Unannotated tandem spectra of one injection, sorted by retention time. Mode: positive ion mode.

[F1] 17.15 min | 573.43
291.31 [100%];
447.33 [52%];
485.42 [22%];
335.27 [21%];
359.25 [17%];
529.45 [15%];
235.13 [13%];
255.22 [12%];
247.23 [10%];
323.24 [9%];
221.02 [8%];
317.22 [8%];
176.97 [7%];
265.20 [6%];
279.29 [5%];
164.94 [5%];
209.03 [5%];
379.20 [4%];
403.44 [4%];
309.25 [4%];
315.18 [4%];
175.07 [4%];
273.25 [3%];
441.46 [3%];
217.12 [3%];
289.26 [3%];
261.22 [2%];
193.14 [2%];
271.19 [2%];
191.12 [2%]

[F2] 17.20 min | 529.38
403.28 [100%];
291.22 [49%];
335.22 [45%];
315.17 [17%];
209.01 [15%];
247.16 [15%];
177.07 [11%];
485.46 [10%];
359.24 [10%];
441.42 [9%];
317.31 [9%];
235.19 [8%];
279.23 [7%];
221.11 [6%];
190.97 [5%];
211.12 [5%];
289.31 [5%];
273.32 [4%];
165.02 [4%];
265.20 [3%];
297.05 [3%];
299.26 [3%];
271.21 [3%];
255.13 [3%];
253.17 [3%];
175.12 [2%]

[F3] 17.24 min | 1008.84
657.60 [100%];
941.69 [95%];
639.55 [90%];
923.70 [72%];
449.44 [52%];
727.60 [50%];
621.59 [42%];
443.48 [14%];
959.78 [12%];
515.48 [9%];
603.57 [7%];
429.44 [7%];
531.46 [7%];
595.67 [6%];
431.39 [6%];
513.31 [5%];
331.36 [5%];
425.37 [4%];
413.43 [4%];
533.44 [4%];
671.62 [3%];
481.46 [3%];
405.36 [3%];
745.70 [3%];
497.44 [3%];
955.86 [3%];
689.70 [3%];
389.44 [3%];
615.45 [3%];
905.76 [3%];
451.53 [2%];
387.41 [2%];
369.29 [2%]

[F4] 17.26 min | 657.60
639.64 [100%];
621.60 [20%];
513.44 [10%];
613.63 [8%];
565.64 [6%];
449.35 [5%];
577.64 [5%];
331.32 [5%];
443.24 [5%];
251.20 [4%];
429.47 [4%];
189.13 [4%];
595.68 [3%];
199.11 [3%];
275.27 [3%];
411.31 [3%];
215.07 [3%];
425.48 [3%];
243.38 [3%];
317.28 [3%];
469.47 [3%];
585.43 [3%];
451.58 [3%];
471.50 [3%];
387.41 [3%];
567.60 [3%];
427.57 [2%];
231.33 [2%];
405.42 [2%];
409.55 [2%];
437.39 [2%];
239.43 [2%];
495.65 [2%];
531.42 [2%];
497.72 [2%]

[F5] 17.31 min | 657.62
639.59 [100%];
621.57 [38%];
429.49 [19%];
613.72 [9%];
449.37 [9%];
513.36 [8%];
595.58 [8%];
443.33 [6%];
541.71 [6%];
319.48 [6%];
455.48 [6%];
583.63 [6%];
561.71 [5%];
425.45 [5%];
579.64 [5%];
389.08 [5%];
329.37 [4%];
531.45 [4%];
333.09 [4%];
413.46 [4%];
275.26 [4%];
263.17 [4%];
469.69 [4%];
365.36 [4%];
225.12 [4%];
259.15 [3%];
251.43 [3%];
373.28 [3%];
343.20 [3%];
305.41 [3%];
495.51 [3%];
293.32 [3%];
347.30 [3%];
451.38 [3%];
315.26 [3%];
411.59 [3%]

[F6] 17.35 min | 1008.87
657.55 [100%];
639.53 [88%];
941.66 [80%];
923.74 [60%];
449.40 [50%];
727.66 [43%];
621.53 [40%];
959.71 [10%];
515.40 [8%];
603.62 [7%];
595.65 [7%];
425.45 [6%];
429.44 [6%];
531.39 [6%];
443.46 [5%];
431.47 [5%];
671.64 [4%];
331.31 [4%];
577.44 [4%];
615.44 [4%];
389.34 [4%];
405.43 [4%];
513.46 [4%];
497.48 [4%];
905.79 [3%];
745.66 [3%];
413.34 [2%];
469.53 [2%];
451.33 [2%]

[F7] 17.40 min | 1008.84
657.51 [100%];
941.71 [81%];
639.54 [74%];
923.69 [60%];
727.65 [46%];
621.60 [44%];
449.32 [41%];
959.67 [11%];
515.49 [10%];
443.55 [8%];
595.58 [7%];
603.61 [6%];
531.36 [6%];
425.48 [5%];
431.47 [5%];
429.34 [5%];
331.32 [4%];
513.40 [4%];
905.89 [4%];
413.38 [4%];
615.43 [4%];
745.61 [4%];
497.37 [4%];
671.62 [3%];
387.43 [3%];
577.60 [3%];
469.49 [3%];
405.47 [3%];
389.42 [2%];
533.38 [2%];
613.62 [2%];
451.49 [2%]

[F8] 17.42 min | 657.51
639.57 [100%];
621.67 [12%];
443.39 [11%];
389.51 [10%];
603.62 [5%];
449.47 [4%];
425.47 [4%];
577.56 [4%];
429.47 [4%];
247.30 [4%];
595.56 [4%];
293.41 [4%];
409.60 [3%];
513.51 [3%];
411.53 [3%];
437.71 [3%];
451.38 [3%];
359.17 [3%];
238.98 [2%];
455.27 [2%];
531.80 [2%];
257.23 [2%]

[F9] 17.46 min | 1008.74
657.56 [100%];
941.68 [97%];
639.56 [87%];
923.71 [78%];
449.30 [53%];
727.60 [50%];
621.63 [44%];
959.69 [10%];
531.36 [10%];
603.55 [9%];
443.39 [9%];
429.49 [9%];
515.40 [8%];
905.70 [7%];
615.39 [7%];
431.44 [7%];
497.38 [6%];
595.51 [6%];
425.49 [6%];
331.23 [5%];
671.54 [4%];
405.35 [4%];
689.74 [3%];
745.60 [3%];
389.42 [3%];
387.43 [3%];
451.44 [3%];
513.37 [3%];
479.49 [3%];
533.41 [3%];
413.48 [3%];
469.49 [2%];
577.63 [2%];
713.49 [2%];
495.34 [2%]

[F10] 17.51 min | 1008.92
657.57 [100%];
639.52 [83%];
941.68 [81%];
923.69 [60%];
449.40 [49%];
727.65 [47%];
621.62 [40%];
959.69 [9%];
531.43 [8%];
515.44 [8%];
429.33 [7%];
603.60 [6%];
595.57 [6%];
443.40 [5%];
425.32 [5%];
577.54 [5%];
431.44 [5%];
331.32 [5%];
451.40 [4%];
513.39 [4%];
533.32 [4%];
671.68 [4%];
497.25 [3%];
905.75 [3%];
405.33 [3%];
745.62 [3%];
689.69 [3%];
469.54 [3%];
615.34 [2%];
413.37 [2%];
369.38 [2%];
389.40 [2%]

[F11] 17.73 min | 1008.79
657.51 [100%];
941.70 [86%];
639.52 [85%];
923.70 [68%];
727.70 [47%];
449.40 [45%];
621.55 [44%];
959.71 [9%];
515.43 [7%];
603.60 [7%];
443.51 [6%];
431.32 [5%];
429.42 [5%];
595.53 [5%];
389.40 [5%];
331.31 [5%];
531.43 [5%];
513.44 [4%];
425.42 [4%];
671.61 [4%];
451.47 [4%];
497.48 [4%];
577.61 [4%];
745.75 [3%];
905.72 [3%];
689.70 [3%];
413.43 [3%];
533.38 [3%];
405.41 [3%];
615.40 [3%];
433.44 [2%];
469.46 [2%];
387.23 [2%]

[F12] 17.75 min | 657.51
639.59 [100%];
621.55 [13%];
449.43 [10%];
603.55 [5%];
595.61 [5%];
261.29 [5%];
279.18 [5%];
389.46 [4%];
613.51 [4%];
513.42 [4%];
565.61 [3%];
263.30 [3%];
487.46 [3%];
443.50 [3%];
401.55 [3%];
479.23 [3%];
429.54 [2%];
531.54 [2%];
469.29 [2%];
583.77 [2%];
477.35 [2%];
371.26 [2%];
471.53 [2%];
495.27 [2%];
425.37 [2%]

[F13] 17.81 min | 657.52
639.60 [100%];
621.45 [19%];
429.42 [11%];
449.37 [9%];
565.64 [8%];
603.68 [6%];
443.45 [6%];
613.55 [6%];
595.59 [6%];
389.38 [5%];
371.51 [5%];
387.30 [4%];
513.41 [4%];
425.47 [4%];
495.42 [3%];
455.48 [3%];
257.24 [3%];
249.20 [3%];
305.41 [3%];
405.43 [2%];
309.19 [2%];
585.26 [2%];
419.52 [2%];
547.45 [2%];
327.43 [2%];
451.57 [2%];
411.51 [2%];
303.46 [2%];
323.33 [2%];
469.57 [2%];
457.97 [2%]

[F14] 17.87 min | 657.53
639.64 [100%];
621.53 [17%];
449.45 [12%];
389.42 [6%];
443.46 [6%];
469.54 [6%];
301.34 [6%];
531.64 [5%];
613.53 [5%];
595.61 [4%];
513.32 [4%];
583.70 [4%];
439.50 [3%];
565.61 [3%];
487.49 [3%];
285.12 [3%];
331.27 [3%];
425.50 [3%];
579.44 [2%];
575.40 [2%];
321.47 [2%];
309.16 [2%];
341.23 [2%];
189.08 [2%]

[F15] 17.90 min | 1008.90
657.63 [100%];
941.78 [88%];
639.51 [85%];
923.70 [67%];
449.41 [50%];
727.68 [44%];
621.60 [43%];
959.72 [10%];
515.48 [10%];
331.32 [8%];
443.41 [8%];
603.62 [6%];
431.34 [6%];
429.50 [6%];
531.33 [5%];
595.51 [5%];
425.40 [5%];
405.41 [5%];
497.49 [4%];
513.57 [4%];
745.55 [3%];
389.39 [3%];
577.69 [3%];
469.48 [3%];
689.74 [3%];
671.54 [3%];
905.76 [3%];
451.49 [3%];
615.37 [3%];
495.49 [3%];
387.39 [3%];
613.67 [2%];
413.33 [2%];
479.41 [2%];
955.70 [2%];
371.38 [2%]

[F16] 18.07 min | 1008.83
657.55 [100%];
941.78 [92%];
639.51 [85%];
923.72 [72%];
727.61 [54%];
621.52 [44%];
449.37 [41%];
515.41 [11%];
959.59 [8%];
443.39 [8%];
603.50 [7%];
429.49 [7%];
431.37 [7%];
531.41 [7%];
425.44 [6%];
497.36 [5%];
595.56 [5%];
941.15 [5%];
513.46 [4%];
331.34 [4%];
671.61 [4%];
745.64 [4%];
413.39 [3%];
905.61 [3%];
689.70 [3%];
405.36 [3%];
615.33 [3%];
469.38 [3%];
451.43 [3%];
387.40 [3%];
653.72 [3%];
389.44 [3%];
411.53 [2%];
433.35 [2%];
577.65 [2%];
533.50 [2%]

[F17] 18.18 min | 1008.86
657.53 [100%];
941.72 [90%];
639.61 [86%];
923.77 [69%];
727.59 [45%];
449.35 [42%];
621.63 [38%];
515.41 [9%];
959.80 [9%];
531.38 [7%];
603.57 [7%];
513.46 [6%];
429.42 [6%];
431.26 [6%];
443.47 [6%];
595.62 [5%];
331.34 [5%];
425.41 [5%];
577.60 [4%];
497.48 [4%];
413.44 [4%];
451.39 [3%];
905.76 [3%];
615.41 [3%];
745.74 [3%];
533.39 [3%];
387.37 [3%];
671.56 [2%];
469.58 [2%];
689.58 [2%];
405.29 [2%];
471.48 [2%];
389.35 [2%]

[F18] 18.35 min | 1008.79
657.55 [100%];
639.54 [89%];
941.68 [80%];
923.69 [63%];
449.29 [47%];
727.74 [47%];
621.54 [44%];
531.45 [11%];
959.90 [10%];
515.50 [7%];
595.66 [7%];
443.32 [7%];
429.49 [6%];
727.11 [6%];
425.35 [5%];
603.56 [5%];
451.41 [4%];
431.43 [4%];
615.49 [4%];
745.73 [4%];
469.44 [3%];
513.46 [3%];
371.40 [3%];
671.70 [3%];
905.76 [3%];
389.26 [3%];
497.47 [3%];
689.63 [3%];
331.33 [3%];
613.66 [3%];
577.64 [3%];
413.35 [2%];
387.30 [2%];
533.52 [2%]

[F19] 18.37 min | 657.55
639.65 [100%];
621.59 [28%];
469.44 [15%];
425.52 [9%];
603.75 [9%];
443.30 [9%];
595.61 [9%];
269.22 [7%];
613.63 [7%];
387.42 [5%];
429.49 [5%];
261.40 [5%];
449.29 [5%];
491.56 [4%];
389.40 [4%];
197.34 [4%];
359.39 [4%];
229.29 [4%];
531.61 [4%];
415.49 [4%];
331.33 [4%];
461.26 [4%];
249.22 [4%];
473.42 [4%];
435.62 [3%];
407.45 [3%];
291.26 [3%];
541.30 [3%];
271.33 [3%];
335.38 [3%];
199.13 [3%];
493.06 [3%];
319.40 [3%];
263.15 [3%];
430.46 [3%];
211.30 [3%]

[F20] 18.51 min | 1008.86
657.52 [100%];
639.50 [99%];
941.66 [95%];
923.79 [74%];
727.68 [51%];
621.65 [50%];
449.34 [50%];
959.82 [13%];
515.49 [11%];
603.47 [8%];
531.48 [8%];
443.46 [6%];
429.30 [6%];
431.37 [6%];
745.68 [6%];
513.47 [6%];
595.55 [6%];
497.50 [5%];
615.48 [4%];
389.29 [4%];
331.25 [4%];
425.44 [4%];
451.50 [4%];
405.37 [3%];
413.40 [3%];
671.66 [3%];
387.36 [3%];
533.43 [3%];
689.62 [2%];
905.72 [2%];
673.49 [2%];
469.44 [2%]

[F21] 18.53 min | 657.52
639.62 [100%];
621.66 [15%];
443.43 [14%];
429.41 [10%];
613.40 [9%];
425.35 [9%];
513.54 [8%];
449.45 [5%];
515.47 [5%];
531.51 [5%];
469.39 [5%];
451.36 [4%];
205.01 [4%];
329.41 [4%];
215.06 [4%];
495.61 [4%];
327.56 [3%];
579.62 [3%];
433.57 [3%];
603.55 [3%];
565.44 [3%];
341.36 [3%];
595.69 [3%];
403.37 [3%];
585.70 [2%];
389.11 [2%];
331.41 [2%];
345.13 [2%];
237.18 [2%];
503.48 [2%];
383.46 [2%];
411.56 [2%];
363.65 [2%]

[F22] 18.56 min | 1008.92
657.60 [100%];
639.52 [86%];
941.81 [77%];
923.71 [60%];
449.41 [51%];
727.62 [50%];
621.55 [44%];
959.66 [12%];
941.20 [10%];
443.39 [9%];
515.47 [8%];
531.40 [7%];
595.60 [7%];
429.42 [7%];
603.56 [6%];
331.36 [5%];
671.57 [5%];
431.35 [4%];
389.34 [4%];
905.83 [4%];
745.64 [3%];
497.41 [3%];
513.44 [3%];
425.44 [3%];
615.57 [3%];
413.35 [3%];
689.62 [3%];
533.43 [3%];
469.48 [3%];
577.67 [2%];
451.45 [2%];
411.42 [2%];
361.41 [2%];
479.46 [2%]

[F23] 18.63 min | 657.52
639.59 [100%];
621.57 [27%];
449.44 [16%];
565.50 [8%];
443.48 [8%];
451.38 [7%];
429.57 [7%];
531.51 [6%];
485.67 [6%];
425.53 [5%];
263.25 [4%];
603.79 [4%];
577.74 [4%];
313.33 [3%];
453.44 [3%];
455.50 [3%];
573.59 [3%];
203.11 [3%];
613.77 [3%];
371.50 [3%];
301.25 [3%];
431.22 [3%];
273.22 [2%];
245.26 [2%];
417.61 [2%];
477.50 [2%];
317.30 [2%];
249.07 [2%];
303.37 [2%];
559.62 [2%];
473.61 [2%];
207.20 [2%]

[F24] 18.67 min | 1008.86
657.55 [100%];
639.61 [99%];
941.76 [85%];
923.81 [68%];
449.42 [50%];
727.58 [47%];
621.52 [43%];
959.77 [11%];
515.46 [10%];
531.27 [9%];
443.41 [8%];
431.38 [7%];
577.64 [6%];
603.59 [6%];
429.30 [6%];
615.55 [5%];
497.50 [5%];
331.32 [5%];
425.36 [4%];
405.40 [4%];
595.68 [4%];
413.46 [3%];
513.44 [3%];
469.49 [3%];
671.67 [3%];
389.40 [3%];
745.56 [3%];
689.63 [3%];
451.40 [3%];
905.66 [2%];
479.52 [2%];
313.23 [2%];
495.50 [2%]

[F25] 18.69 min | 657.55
639.51 [100%];
621.59 [24%];
449.52 [13%];
371.42 [8%];
613.53 [6%];
425.54 [5%];
443.47 [5%];
577.63 [5%];
595.72 [5%];
411.53 [5%];
515.43 [3%];
603.60 [3%];
329.28 [3%];
285.33 [3%];
233.35 [3%];
429.42 [3%];
565.52 [3%];
469.29 [3%];
289.21 [2%];
313.26 [2%];
247.21 [2%];
389.40 [2%]

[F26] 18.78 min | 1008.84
657.56 [100%];
941.82 [85%];
639.58 [78%];
923.72 [63%];
449.27 [48%];
727.71 [47%];
621.60 [44%];
515.40 [9%];
941.22 [8%];
431.44 [8%];
429.43 [8%];
443.39 [8%];
531.40 [7%];
603.60 [7%];
959.81 [7%];
595.56 [6%];
331.28 [5%];
425.44 [5%];
671.64 [5%];
577.63 [4%];
497.40 [4%];
615.44 [4%];
451.37 [4%];
513.43 [3%];
389.40 [3%];
387.37 [3%];
905.68 [3%];
745.73 [3%];
481.42 [3%];
413.35 [3%];
689.64 [3%];
405.40 [3%];
533.50 [2%];
469.35 [2%]

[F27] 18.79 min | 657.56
639.55 [100%];
621.53 [12%];
429.32 [12%];
425.37 [9%];
443.50 [7%];
449.38 [6%];
613.62 [5%];
405.37 [5%];
387.36 [5%];
451.43 [5%];
469.48 [5%];
577.70 [4%];
531.39 [4%];
249.22 [4%];
595.50 [4%];
533.44 [4%];
445.36 [4%];
427.44 [3%];
269.40 [3%];
389.39 [3%];
487.22 [3%];
411.50 [3%];
216.88 [3%];
433.35 [3%];
529.47 [3%];
371.38 [3%];
497.31 [2%];
229.20 [2%];
289.36 [2%];
223.24 [2%];
199.05 [2%];
293.44 [2%];
227.26 [2%];
347.45 [2%];
361.34 [2%];
241.18 [2%]

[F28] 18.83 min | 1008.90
657.62 [100%];
639.52 [93%];
941.83 [74%];
923.74 [67%];
727.60 [46%];
449.40 [45%];
621.55 [41%];
941.18 [12%];
443.38 [9%];
515.40 [7%];
431.37 [7%];
595.58 [7%];
603.57 [6%];
531.34 [6%];
959.77 [6%];
425.39 [5%];
429.44 [5%];
497.42 [5%];
905.66 [4%];
331.33 [4%];
389.40 [4%];
577.62 [4%];
745.57 [4%];
513.50 [4%];
469.54 [3%];
689.62 [3%];
405.38 [3%];
613.58 [3%];
387.36 [3%];
615.45 [3%];
671.54 [3%];
413.47 [2%];
321.36 [2%];
369.49 [2%]

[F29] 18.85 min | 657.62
639.66 [100%];
449.37 [16%];
613.57 [12%];
429.41 [11%];
425.58 [10%];
443.44 [10%];
247.21 [9%];
621.41 [9%];
531.29 [7%];
293.43 [7%];
495.58 [6%];
565.52 [6%];
319.42 [6%];
371.42 [6%];
603.57 [6%];
469.32 [6%];
515.55 [5%];
453.42 [5%];
321.54 [4%];
301.13 [4%];
541.59 [4%];
577.62 [4%];
513.84 [3%];
477.51 [3%];
269.28 [3%];
411.40 [3%];
433.52 [3%];
235.26 [3%];
359.23 [3%];
219.28 [3%];
313.43 [3%];
277.27 [3%];
241.15 [2%];
595.72 [2%];
291.18 [2%];
305.03 [2%]

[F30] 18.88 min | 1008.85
657.62 [100%];
639.58 [73%];
941.82 [72%];
923.78 [61%];
727.57 [47%];
449.42 [45%];
621.55 [41%];
443.45 [9%];
959.81 [8%];
515.40 [7%];
603.63 [6%];
531.44 [6%];
497.42 [6%];
431.39 [6%];
595.49 [6%];
941.13 [5%];
513.43 [5%];
905.67 [4%];
425.47 [4%];
429.46 [4%];
577.48 [4%];
413.29 [3%];
389.35 [3%];
615.38 [3%];
533.44 [3%];
671.69 [3%];
387.29 [2%];
331.26 [2%];
613.41 [2%];
469.44 [2%];
405.38 [2%];
689.68 [2%];
369.30 [2%]

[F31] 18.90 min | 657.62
639.62 [100%];
621.68 [17%];
613.67 [11%];
449.41 [10%];
429.51 [9%];
443.40 [9%];
451.37 [7%];
425.47 [7%];
595.63 [6%];
603.61 [4%];
513.41 [4%];
331.40 [4%];
469.52 [4%];
527.47 [4%];
371.58 [3%];
577.51 [3%];
243.36 [3%];
515.55 [3%];
565.61 [3%];
517.42 [3%];
319.11 [3%];
405.30 [2%];
531.48 [2%];
533.37 [2%];
373.48 [2%];
411.55 [2%];
497.52 [2%];
313.21 [2%];
341.51 [2%]

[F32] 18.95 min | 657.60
639.61 [100%];
621.55 [13%];
613.54 [10%];
595.62 [7%];
425.37 [7%];
451.33 [7%];
319.16 [6%];
449.51 [6%];
429.41 [5%];
497.58 [5%];
513.49 [4%];
455.24 [4%];
443.58 [3%];
349.34 [3%];
247.48 [3%];
249.21 [3%];
372.93 [3%];
301.30 [3%];
361.28 [3%];
487.54 [2%];
469.33 [2%];
379.33 [2%];
471.29 [2%];
351.44 [2%];
515.60 [2%];
377.10 [2%];
287.16 [2%];
303.50 [2%]

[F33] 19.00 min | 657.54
639.57 [100%];
621.53 [23%];
425.48 [14%];
449.47 [12%];
595.57 [9%];
429.49 [8%];
253.03 [7%];
513.45 [6%];
469.57 [5%];
487.36 [5%];
613.57 [5%];
411.52 [5%];
341.31 [4%];
389.33 [4%];
285.04 [4%];
323.26 [4%];
443.58 [4%];
287.40 [4%];
331.39 [4%];
208.83 [3%];
565.65 [3%];
533.48 [3%];
247.20 [3%];
547.55 [3%];
369.27 [3%];
244.79 [3%];
529.57 [3%];
597.71 [3%];
201.20 [3%];
515.43 [3%];
269.40 [2%];
577.57 [2%];
485.60 [2%];
371.41 [2%];
258.94 [2%];
221.25 [2%]

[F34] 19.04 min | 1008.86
657.60 [100%];
639.60 [94%];
941.76 [87%];
923.69 [66%];
727.73 [52%];
449.40 [49%];
621.59 [33%];
515.39 [10%];
531.36 [8%];
603.46 [8%];
671.61 [7%];
443.35 [7%];
959.80 [7%];
595.56 [7%];
431.37 [6%];
429.42 [6%];
497.37 [5%];
389.37 [5%];
331.32 [5%];
513.52 [4%];
413.43 [4%];
905.82 [3%];
387.42 [3%];
425.44 [3%];
577.58 [3%];
745.62 [3%];
533.32 [3%];
559.62 [3%];
495.46 [3%];
689.76 [3%];
405.44 [3%];
653.56 [2%];
615.56 [2%];
585.55 [2%];
880.10 [2%];
955.74 [2%]

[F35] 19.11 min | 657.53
639.55 [100%];
621.57 [23%];
443.38 [13%];
469.41 [12%];
429.41 [10%];
425.53 [10%];
261.28 [6%];
449.48 [6%];
329.22 [5%];
595.55 [5%];
473.68 [4%];
513.55 [4%];
375.38 [4%];
603.66 [4%];
249.14 [3%];
257.27 [3%];
577.45 [3%];
289.39 [3%];
445.61 [3%];
497.60 [3%];
393.41 [3%];
453.32 [3%];
247.20 [3%];
351.36 [2%];
309.18 [2%];
433.50 [2%];
431.19 [2%];
531.58 [2%];
359.37 [2%];
455.55 [2%];
201.23 [2%];
223.25 [2%];
279.18 [2%]

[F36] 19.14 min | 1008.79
657.51 [100%];
639.54 [87%];
941.65 [80%];
923.82 [66%];
449.30 [47%];
727.59 [46%];
621.52 [43%];
959.80 [9%];
603.66 [8%];
443.46 [8%];
429.46 [7%];
515.32 [7%];
431.37 [7%];
531.44 [6%];
595.53 [6%];
497.41 [6%];
513.23 [5%];
425.38 [4%];
387.43 [4%];
389.42 [4%];
331.23 [3%];
495.41 [3%];
615.29 [3%];
577.55 [3%];
533.45 [3%];
405.29 [3%];
451.49 [3%];
905.58 [3%];
653.67 [2%];
469.52 [2%];
411.45 [2%];
745.41 [2%];
671.65 [2%];
413.38 [2%];
349.34 [2%]

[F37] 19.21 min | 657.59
639.62 [100%];
621.70 [23%];
449.43 [10%];
443.50 [9%];
595.66 [9%];
331.33 [5%];
251.06 [4%];
197.25 [4%];
437.85 [3%];
411.73 [3%];
425.62 [3%];
222.94 [3%];
415.42 [3%];
268.93 [3%];
593.93 [3%];
577.83 [3%];
279.11 [2%];
282.99 [2%];
293.34 [2%];
471.13 [2%];
603.36 [2%];
429.37 [2%];
463.53 [2%];
319.36 [2%];
451.43 [2%];
573.74 [2%]

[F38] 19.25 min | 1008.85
657.49 [100%];
639.53 [90%];
941.76 [81%];
923.68 [76%];
727.56 [46%];
449.40 [46%];
621.60 [46%];
959.85 [10%];
515.48 [9%];
431.37 [8%];
443.32 [7%];
429.44 [6%];
425.47 [5%];
603.58 [5%];
577.61 [5%];
745.79 [5%];
531.44 [4%];
595.60 [4%];
497.49 [4%];
905.82 [4%];
331.32 [4%];
389.43 [4%];
469.44 [4%];
405.30 [4%];
413.39 [3%];
369.47 [3%];
671.59 [3%];
513.44 [3%];
533.32 [3%];
387.27 [2%];
371.41 [2%]

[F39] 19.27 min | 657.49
639.60 [100%];
621.51 [24%];
449.40 [13%];
531.58 [12%];
429.51 [10%];
613.75 [8%];
595.73 [8%];
443.28 [7%];
417.62 [6%];
433.58 [5%];
405.35 [5%];
529.65 [5%];
495.48 [4%];
225.04 [4%];
345.61 [3%];
463.35 [3%];
389.01 [3%];
233.14 [3%];
355.52 [3%];
585.80 [3%];
291.29 [3%];
411.41 [3%];
549.67 [3%];
425.45 [3%];
471.36 [3%];
565.72 [3%];
277.27 [3%];
244.92 [2%];
331.44 [2%];
215.20 [2%];
323.17 [2%];
207.19 [2%];
213.22 [2%];
603.35 [2%]

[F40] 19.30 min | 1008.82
657.59 [100%];
941.67 [96%];
639.58 [84%];
923.74 [67%];
727.66 [50%];
449.33 [47%];
621.58 [38%];
429.43 [7%];
515.46 [7%];
431.37 [7%];
443.35 [7%];
959.84 [7%];
603.53 [7%];
595.54 [6%];
531.40 [5%];
331.34 [5%];
905.75 [5%];
745.66 [5%];
671.63 [5%];
513.52 [4%];
451.34 [4%];
615.52 [4%];
389.42 [4%];
497.45 [4%];
577.55 [3%];
425.48 [3%];
469.41 [3%];
533.27 [2%];
689.56 [2%];
413.30 [2%];
613.54 [2%];
479.40 [2%];
387.46 [2%];
411.30 [2%]

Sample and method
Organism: Celastrus orbiculatus
MS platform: Thermo LTQ
Project: 20200424 Celastrace orbiculatus CBNU
